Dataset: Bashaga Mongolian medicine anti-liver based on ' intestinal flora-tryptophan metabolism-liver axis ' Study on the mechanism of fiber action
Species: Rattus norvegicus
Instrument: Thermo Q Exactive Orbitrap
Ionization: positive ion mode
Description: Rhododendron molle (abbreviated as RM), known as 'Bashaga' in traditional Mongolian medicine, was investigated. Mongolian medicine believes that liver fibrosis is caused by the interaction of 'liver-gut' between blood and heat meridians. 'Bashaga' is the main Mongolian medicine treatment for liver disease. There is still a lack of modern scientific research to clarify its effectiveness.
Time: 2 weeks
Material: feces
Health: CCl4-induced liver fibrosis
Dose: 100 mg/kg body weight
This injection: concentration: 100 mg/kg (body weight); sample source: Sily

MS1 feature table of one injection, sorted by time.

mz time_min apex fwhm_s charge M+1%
154.0050 7.09 1.8e5 26 - -
455.3152 7.13 1.5e6 9 - -
520.3399 7.13 1.4e6 9 - -
427.2842 7.13 5.5e5 9 - -
201.9757 7.13 3.1e5 74 - -
567.3970 7.13 2.6e5 45 - -
319.2264 7.13 2.5e5 19 - -
441.3000 7.13 2.5e5 13 - -
146.9804 7.13 2.4e5 164 - -
140.9912 7.13 2.2e5 76 - -
389.2686 7.13 2.2e5 17 - -
573.3172 7.13 1.7e5 32 - -
112.9671 7.13 1.7e5 48 - -
421.3464 7.16 1.9e6 9 1 34
415.1878 7.16 1.3e6 9 - -
431.3154 7.16 1.3e6 9 1 30
131.5336 7.16 9.8e5 86 - -
482.3239 7.16 5.7e5 11 - -
383.3669 7.16 2.7e5 19 - -
143.9809 7.16 2.3e5 84 - -
207.0174 7.16 1.9e5 50 - -
294.2143 7.16 1.9e5 26 - -
586.3793 7.20 2.0e6 13 1 30
411.3577 7.20 2.0e6 9 1 21
451.3201 7.20 1.7e6 13 - -
469.3308 7.20 1.5e6 13 - -
298.3103 7.20 7.2e5 9 - -
487.3408 7.20 5.9e5 15 - -
688.4471 7.20 2.6e5 13 - -
517.3865 7.20 2.1e5 32 - -
395.3306 7.23 2.3e6 13 1 30
358.3308 7.23 1.5e6 6 - -
105.0700 7.23 1.1e6 9 - -
467.2768 7.23 9.6e5 17 1 30
107.0853 7.23 9.3e5 8 - -
502.2926 7.23 8.1e5 8 - -
449.2665 7.23 7.0e5 17 - -
377.3204 7.23 6.6e5 13 - -
265.1798 7.23 6.1e5 8 - -
547.3609 7.23 6.0e5 13 - -
